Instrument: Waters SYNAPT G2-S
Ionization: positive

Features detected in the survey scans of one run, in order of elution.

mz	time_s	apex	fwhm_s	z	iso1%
345.188	350	2.7e3	20	-	-
301.076	350	1.1e3	29	-	-
473.198	355	3.5e3	17	-	-
425.177	355	3.5e3	29	1	32
191.143	355	1.2e3	41	-	-
485.197	355	8.1e2	20	-	-
293.173	358	3.5e3	37	-	-
223.095	358	3.4e3	54	-	-
320.186	358	3.0e3	29	-	-
213.127	358	2.1e3	38	-	-
423.164	358	2.1e3	20	-	-
239.127	358	2.0e3	22	-	-
279.121	358	1.4e3	17	-	-
189.164	358	1.1e3	17	-	-
261.109	358	7.4e2	17	-	-
335.146	358	6.4e2	25	-	-
203.107	363	3.6e3	34	-	-
201.127	363	3.6e3	38	-	-
137.097	363	2.9e3	21	-	-
499.215	363	2.8e3	34	-	-
436.200	363	2.2e3	17	-	-
469.168	363	2.0e3	17	-	-
488.249	363	1.9e3	20	-	-
319.151	363	1.4e3	37	-	-
421.147	363	9.9e2	29	-	-
199.112	363	9.6e2	34	-	-
471.219	371	3.5e3	34	-	-
330.170	371	2.8e3	29	-	-
143.086	371	2.4e3	63	-	-
225.164	371	2.2e3	34	-	-
596.256	371	1.1e3	37	-	-
219.138	376	3.6e3	53	-	-
472.157	376	3.0e3	24	-	-
363.178	376	3.0e3	45	-	-
263.127	376	2.4e3	46	-	-
177.164	376	2.2e3	38	-	-
279.210	376	2.1e3	41	-	-
346.202	376	2.0e3	29	-	-
325.198	376	1.2e3	70	-	-
149.133	379	3.5e3	24	-	-
